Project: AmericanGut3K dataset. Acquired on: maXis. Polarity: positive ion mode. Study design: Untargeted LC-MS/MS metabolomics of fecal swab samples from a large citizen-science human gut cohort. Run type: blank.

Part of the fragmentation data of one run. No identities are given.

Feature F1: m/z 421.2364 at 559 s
89.043 3
142.938 3
146.982 18
177.028 2
205.105 2
209.993 2
221.059 10
222.043 2
223.118 3
252.056 2
255.107 3
255.224 3
271.263 3
275.166 3
302.108 3
321.143 10
322.138 7
354.952 3
405.325 3
419.085 3
419.274 9
421.233 100

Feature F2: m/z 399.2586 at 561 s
83.084 8
89.060 5
101.099 14
131.057 5
143.011 6
184.889 5
190.901 24
199.072 76
213.046 5
235.095 5
266.928 6
267.068 6
299.161 65
311.272 4
311.291 6
343.184 7
343.208 6
355.190 4
362.189 7
395.057 5
397.327 5
399.253 100

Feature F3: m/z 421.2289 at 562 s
89.058 2
120.968 3
146.983 14
149.094 2
154.087 4
195.122 2
203.042 6
206.891 2
221.055 13
236.063 2
239.075 2
253.067 2
284.818 3
321.110 5
321.144 9
322.140 2
375.345 2
402.090 3
405.322 4
419.279 7
419.341 2
421.231 100

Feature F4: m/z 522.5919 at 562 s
87.043 3
99.119 4
124.086 10
168.920 3
184.886 3
190.901 31
191.903 11
272.326 3
279.142 3
283.273 3
314.962 3
353.269 4
355.247 3
369.818 3
384.206 3
433.256 4
458.722 3
477.847 4
481.161 3
509.397 5
520.421 3
522.598 100

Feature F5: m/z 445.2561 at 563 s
82.941 8
101.097 18
107.969 10
125.000 26
204.156 11
220.146 8
220.868 14
230.143 12
234.179 12
299.152 9
299.176 10
372.243 13
397.207 8
399.248 35
400.251 21
403.201 11
419.258 12
430.098 10
442.336 12
443.135 10
443.290 34
443.333 100

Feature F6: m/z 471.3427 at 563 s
89.060 100
176.068 31
208.134 25
217.038 54
242.287 35
247.089 28
269.149 38
283.170 24
304.086 46
310.314 43
310.996 32
315.054 43
336.806 25
423.331 31
427.300 29
441.185 26
451.362 24
464.878 25
469.297 38
469.381 28

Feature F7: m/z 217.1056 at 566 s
80.946 6
128.150 11
217.105 100

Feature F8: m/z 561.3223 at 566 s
87.044 12
96.920 11
138.069 10
165.110 11
281.292 25
282.280 98
283.282 17
299.309 17
309.326 38
310.273 9
310.310 71
322.248 10
352.807 11
370.794 12
390.740 11
416.722 10
429.859 14
497.801 32
522.985 16
559.384 100
559.522 65
561.324 93

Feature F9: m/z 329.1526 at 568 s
90.979 13
124.086 8
162.909 19
175.105 7
230.109 7
242.843 6
243.138 11
248.869 7
262.917 7
282.265 5
286.991 5
310.304 8
312.313 7
318.136 5
327.243 7
327.378 11
329.156 100

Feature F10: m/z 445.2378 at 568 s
80.946 11
91.058 9
107.966 8
162.908 9
190.897 7
199.078 8
263.199 9
275.120 8
295.701 8
299.177 13
327.132 11
353.793 8
383.995 11
398.282 8
399.256 42
400.263 18
417.147 7
425.324 8
438.236 8
443.184 7
443.333 54
445.237 100

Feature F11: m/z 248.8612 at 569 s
80.949 4
82.945 4
124.087 100
125.088 23
148.086 8
162.908 4
165.110 9
189.111 12
221.916 5
247.125 5
247.168 12

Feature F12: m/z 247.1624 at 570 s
83.061 2
107.967 3
124.087 100
125.091 12
148.085 9
165.115 8
189.117 5
206.138 2
247.166 22

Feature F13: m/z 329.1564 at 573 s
90.978 4
134.998 4
148.083 4
149.059 5
161.128 4
191.073 7
207.128 5
208.129 6
227.036 4
240.217 5
248.883 5
261.130 6
268.305 6
270.227 6
283.156 7
289.075 5
302.131 5
326.372 4
327.214 4
327.250 6
327.383 12
329.159 100

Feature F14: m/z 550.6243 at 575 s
87.044 14
113.138 6
117.090 9
132.984 7
145.083 6
176.086 6
201.052 6
207.104 9
226.949 6
266.243 5
297.299 5
298.346 6
300.358 5
371.109 8
372.651 6
471.362 5
487.354 5
492.259 5
494.604 7
548.310 5
548.495 6
550.628 100

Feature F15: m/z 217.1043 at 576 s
80.949 19
182.897 6
200.113 4
217.106 100

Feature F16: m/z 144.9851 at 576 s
117.975 3
121.966 100
122.970 5
131.962 21

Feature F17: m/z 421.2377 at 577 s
82.945 3
85.103 2
89.057 2
90.976 2
99.080 2
141.089 1
146.980 8
183.176 1
195.119 4
203.046 5
205.101 1
208.915 2
218.916 2
221.059 3
255.158 2
321.144 12
378.324 2
387.210 1
402.164 2
402.873 1
419.289 3
421.233 100

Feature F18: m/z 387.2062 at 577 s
80.950 58
82.943 34
121.103 17
156.096 32
172.935 19
190.905 19
212.209 15
216.913 30
218.847 20
298.960 20
299.115 16
307.128 19
339.348 17
341.191 73
342.199 14
347.020 32
354.170 18
361.812 14
369.051 18
385.215 37
385.254 100
385.296 20

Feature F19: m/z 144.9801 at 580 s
121.966 100
122.966 7
124.006 5
129.060 7
131.960 30
144.981 20

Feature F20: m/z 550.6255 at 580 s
81.033 7
101.094 5
114.962 6
116.058 4
145.084 11
157.108 8
183.062 5
223.153 4
245.111 5
291.198 4
298.342 8
299.357 9
308.123 5
352.803 4
382.825 6
417.240 6
421.284 6
430.308 5
507.838 5
527.216 5
540.908 6
550.634 100

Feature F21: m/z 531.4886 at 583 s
86.099 7
90.976 6
104.995 6
140.085 5
140.975 6
158.964 11
159.117 5
173.050 6
190.900 7
216.928 5
228.191 6
255.977 6
275.235 6
319.207 6
360.324 5
362.926 7
374.185 5
403.803 6
491.169 7
528.515 10
529.361 6
531.486 100

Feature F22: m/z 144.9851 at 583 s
104.912 8
108.952 8
121.967 100
122.969 5
129.968 7
131.961 30
132.966 9
144.982 29

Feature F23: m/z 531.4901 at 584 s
133.084 5
139.073 5
190.902 4
196.862 9
208.108 4
217.060 4
220.110 5
226.953 6
242.845 4
297.240 4
304.983 4
331.152 6
369.260 5
426.803 4
451.024 4
468.948 4
507.288 5
512.399 6
526.279 5
529.347 6
529.412 6
531.486 100

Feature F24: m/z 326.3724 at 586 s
77.909 8
87.045 12
87.062 9
90.974 10
124.937 8
158.962 21
159.966 6
186.219 4
197.008 4
203.114 9
225.149 7
226.223 8
280.886 6
283.157 5
297.702 5
310.269 9
311.302 4
324.363 60
326.376 100

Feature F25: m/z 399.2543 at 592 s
97.102 6
98.983 7
101.096 33
133.081 4
143.009 13
165.011 4
168.072 6
168.983 5
177.116 4
184.890 4
190.921 4
199.073 65
200.076 4
226.098 4
243.102 7
255.146 6
293.134 4
299.159 100
300.169 12
310.266 4
343.186 4
397.253 4

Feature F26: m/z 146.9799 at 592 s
80.945 8
121.962 4
123.965 100
124.962 12
131.962 10
133.959 21
146.982 50

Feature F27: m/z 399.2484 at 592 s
83.086 6
90.977 6
98.984 8
101.095 32
107.966 5
111.072 6
143.009 14
146.982 5
165.014 5
174.008 6
187.038 8
199.074 66
255.143 5
276.110 5
281.252 5
299.160 100
300.170 10
327.199 7
352.151 5
353.233 6
355.202 8
384.190 6

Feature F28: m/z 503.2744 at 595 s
80.949 48
196.100 46
199.057 42
210.905 36
218.049 51
218.927 45
249.200 46
273.076 54
283.068 30
301.005 31
305.111 55
309.983 45
315.276 40
360.201 46
386.957 37
415.216 31
437.876 42
455.226 76
456.465 48
488.850 31
501.335 100
501.372 99

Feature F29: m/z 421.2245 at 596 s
80.949 9
82.945 10
89.060 8
117.956 8
128.151 8
132.990 8
141.089 8
141.159 11
146.980 43
147.993 9
167.107 9
195.123 17
203.038 12
208.961 8
218.989 9
221.055 44
226.947 15
264.985 9
265.077 8
321.142 100
362.998 8
405.311 8

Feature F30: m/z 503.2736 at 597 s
90.978 6
146.917 5
181.085 6
195.122 5
242.116 6
270.971 5
283.263 5
349.159 5
365.273 7
368.220 6
379.258 5
387.297 6
395.229 5
400.259 5
435.216 6
443.311 5
457.273 9
482.566 5
496.031 6
501.333 23
501.370 12
503.281 100

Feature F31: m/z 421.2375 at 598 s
89.059 2
120.965 1
141.087 1
146.982 13
157.074 1
183.217 1
196.857 1
198.996 1
204.049 2
206.889 1
221.059 4
223.114 3
260.079 1
308.907 1
321.145 15
377.217 1
377.314 2
378.329 2
405.306 2
419.067 1
419.282 3
421.232 100

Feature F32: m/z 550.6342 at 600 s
87.044 8
117.920 4
133.089 7
153.111 4
198.088 5
216.923 6
223.062 6
229.146 8
271.058 5
299.346 7
315.918 4
326.308 4
345.011 6
345.229 4
371.238 4
509.405 5
532.280 7
547.345 6
547.391 6
548.601 5
549.001 5
550.629 100

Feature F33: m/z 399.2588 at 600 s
83.084 7
96.928 8
98.987 11
101.098 72
125.001 22
163.001 8
175.034 9
179.066 9
184.921 8
199.073 67
202.014 10
233.078 7
255.140 9
297.144 12
299.161 100
300.159 33
309.202 8
311.200 9
321.330 8
327.215 8
356.192 7
367.111 9

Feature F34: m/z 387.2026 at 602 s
80.949 17
134.988 5
168.079 7
175.094 5
181.150 5
216.919 15
219.101 5
220.060 5
227.178 7
259.204 5
260.947 6
283.111 6
304.990 5
313.159 6
320.021 4
341.200 25
344.751 6
383.173 4
385.254 49
387.201 100

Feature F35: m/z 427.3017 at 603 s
90.977 5
133.086 8
135.007 11
162.997 7
184.043 5
184.892 8
189.011 6
190.904 7
226.961 9
227.030 5
258.891 10
302.962 8
310.311 6
313.110 6
331.010 14
345.242 5
356.990 8
361.010 5
411.161 5
425.304 5
427.301 100

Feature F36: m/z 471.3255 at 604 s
87.048 8
89.970 6
90.065 10
142.972 8
166.103 9
175.036 8
205.086 7
222.980 10
223.047 11
242.124 9
248.889 7
310.048 8
336.884 8
399.253 8
402.824 7
425.275 14
432.964 8
433.014 8
468.319 11
468.359 18
469.338 7
471.331 100

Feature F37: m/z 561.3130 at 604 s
89.062 10
90.953 9
115.074 8
132.069 7
138.103 12
162.995 9
219.138 7
281.298 13
282.279 25
287.008 8
299.312 11
303.248 9
309.330 8
310.311 20
326.946 7
421.221 8
515.521 10
536.371 7
536.894 7
558.326 7
559.380 83
559.511 100

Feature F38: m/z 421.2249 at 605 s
89.060 17
90.977 33
141.089 12
146.981 59
149.068 13
158.965 12
184.882 10
205.106 11
216.921 18
221.057 49
226.947 17
229.088 10
247.072 16
264.230 10
317.213 10
321.091 10
321.144 100
322.146 22
377.362 12
407.334 10
416.946 10
419.273 17

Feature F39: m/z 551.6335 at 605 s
87.043 31
89.063 21
117.093 9
133.088 13
144.078 10
165.140 11
200.128 12
220.813 14
227.200 11
235.165 11
270.953 11
275.168 16
283.172 11
287.146 12
287.682 10
298.347 48
352.970 11
415.018 12
416.912 11
548.336 10
549.308 10
551.632 100

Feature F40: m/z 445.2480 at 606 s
107.969 7
115.075 6
120.918 7
135.007 6
163.089 6
163.157 8
183.070 8
186.906 6
190.899 6
208.886 14
222.979 7
226.952 9
229.122 6
238.144 8
282.006 11
299.164 14
311.076 7
399.253 27
401.252 16
443.273 12
443.332 45
445.242 100

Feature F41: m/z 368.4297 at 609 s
80.950 8
99.080 12
132.987 18
135.003 11
162.998 7
195.121 9
199.171 7
207.093 8
208.893 11
227.118 14
233.034 11
263.057 8
271.038 8
292.957 9
298.899 9
300.042 8
309.163 9
311.097 8
353.201 9
366.139 10
366.289 13
368.427 100

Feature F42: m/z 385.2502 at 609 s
90.974 12
157.100 9
158.965 8
163.141 10
181.107 18
197.969 9
216.926 7
271.962 9
283.146 8
296.329 13
296.918 7
316.978 7
317.117 7
319.010 13
338.339 7
341.188 22
348.235 8
371.234 12
383.196 7
383.276 100

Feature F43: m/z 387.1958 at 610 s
89.061 6
90.975 5
123.080 5
133.085 5
135.004 6
138.053 7
148.982 4
184.894 7
184.976 6
186.170 4
216.928 9
217.961 5
237.149 6
259.067 5
261.070 5
341.194 12
359.364 4
371.220 8
384.326 5
385.251 16
385.283 14
387.201 100

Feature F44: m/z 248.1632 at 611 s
80.948 5
107.058 2
124.087 100
125.089 20
135.118 2
148.090 3
189.115 9

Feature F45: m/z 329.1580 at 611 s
90.974 5
105.034 5
117.036 8
132.989 5
135.001 7
139.111 8
158.965 14
161.024 12
204.984 8
240.265 6
242.847 6
283.151 14
283.281 5
327.176 4
327.248 7
327.384 12
329.157 100

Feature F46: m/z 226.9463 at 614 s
90.977 100
92.983 5
158.963 34
167.100 4
167.141 5
179.985 5
182.892 5
184.207 9
184.979 5

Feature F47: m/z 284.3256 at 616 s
80.949 95
82.945 50
90.976 60
214.991 17
216.925 100
217.047 23
240.270 17
263.001 22
267.142 21
268.303 21
271.087 20

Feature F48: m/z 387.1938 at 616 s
103.038 4
184.880 3
190.077 3
216.928 3
249.104 3
269.149 3
270.206 3
289.947 3
304.978 5
311.195 3
320.862 3
326.942 4
341.028 3
345.191 2
377.259 3
385.202 6
385.264 15
385.291 20
387.198 100

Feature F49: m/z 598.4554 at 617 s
90.981 17
133.086 10
133.993 11
157.102 9
177.123 9
206.139 10
226.953 13
249.105 9
255.159 8
257.247 11
265.166 8
298.672 8
340.356 8
516.007 8
553.427 10
595.038 8
595.340 8
595.466 11
596.389 10
596.583 14
596.626 9
598.452 100

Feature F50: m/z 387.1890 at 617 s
117.048 14
162.048 15
177.110 11
213.080 15
216.917 9
220.981 20
263.207 15
270.254 10
272.975 10
282.286 12
302.224 22
309.740 10
311.359 11
313.126 12
318.982 10
320.860 17
341.167 9
341.193 20
343.003 13
371.229 31
385.114 13
385.256 100

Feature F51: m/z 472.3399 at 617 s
117.088 23
133.085 15
190.970 18
254.982 16
269.960 20
329.180 24
335.010 19
336.990 18
356.928 18
390.952 15
390.987 15
406.324 16
414.196 20
428.918 16
429.067 16
435.211 15
453.136 13
469.212 13
469.389 18
470.305 13
470.383 22
472.334 100

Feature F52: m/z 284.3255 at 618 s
80.949 59
90.976 73
91.978 22
148.934 16
148.982 19
198.993 14
216.921 100
230.869 11
268.161 12
269.029 13
281.309 27
282.280 16

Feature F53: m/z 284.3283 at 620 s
80.949 100
82.946 59
90.977 74
103.016 38
107.035 36
143.159 34
147.000 54
216.921 96
217.932 41
221.938 22
225.000 27
237.142 32
240.235 45
242.284 26
243.986 39
245.092 34
268.193 24

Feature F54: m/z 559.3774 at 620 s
82.945 10
86.984 12
87.044 56
133.085 15
158.961 12
165.112 19
176.106 12
203.124 25
204.134 15
226.947 15
282.274 12
310.820 10
342.022 12
365.004 11
399.312 10
503.309 12
515.323 17
541.466 17
556.372 58
557.196 15
557.387 38
559.383 100

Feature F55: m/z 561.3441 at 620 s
85.097 9
89.063 9
90.976 9
140.973 8
191.087 9
222.977 10
226.951 16
281.293 12
282.279 36
310.305 11
373.229 15
382.869 9
391.069 10
393.197 9
396.910 9
473.274 9
515.319 17
515.349 8
516.321 8
558.367 10
559.377 80
559.516 100

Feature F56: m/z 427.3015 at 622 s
90.974 14
115.077 6
154.998 5
163.006 5
175.956 7
187.096 7
197.975 5
207.103 7
222.975 6
226.952 7
228.205 5
295.013 6
298.987 7
343.189 4
355.310 7
361.174 5
379.296 6
380.262 5
386.195 7
387.981 5
425.209 5
427.305 100

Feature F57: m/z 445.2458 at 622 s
80.947 13
82.945 8
135.001 8
143.009 6
158.966 6
161.017 5
168.072 9
205.105 9
235.095 5
243.094 6
277.009 6
318.073 7
379.139 6
387.191 5
399.237 37
400.265 8
400.906 6
405.189 5
429.096 5
443.290 17
443.338 30
445.239 100

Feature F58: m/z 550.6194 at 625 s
80.945 69
87.044 52
89.058 60
143.064 52
152.090 56
158.967 88
176.970 50
198.011 48
200.118 50
204.136 58
218.918 54
219.098 69
223.068 88
226.953 42
227.126 46
229.132 60
250.950 42
265.159 46
298.344 100
301.165 63
322.136 63
479.209 69

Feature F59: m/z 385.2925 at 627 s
122.932 9
181.007 7
201.049 7
216.919 11
254.995 5
284.158 6
299.153 8
317.171 5
317.199 8
338.346 4
341.199 35
342.197 5
343.150 6
366.139 7
366.993 6
383.233 5
383.282 100
383.406 4

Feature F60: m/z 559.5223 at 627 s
79.057 3
87.045 12
117.090 3
165.115 6
226.954 6
281.300 4
282.240 3
282.269 4
282.312 3
421.231 4
423.270 4
437.209 3
473.270 5
492.244 3
493.033 4
519.034 3
547.415 3
556.375 14
557.366 4
557.410 6
557.448 4
559.519 100

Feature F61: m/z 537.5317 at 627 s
80.951 7
87.044 7
133.086 12
135.001 6
136.005 6
281.297 17
282.280 100
283.279 10
299.304 29
312.292 8
327.189 6
328.979 6
357.026 6
367.172 6
371.104 6
373.126 6
410.856 7
473.270 6
475.160 6
501.860 6
527.316 6
534.996 7
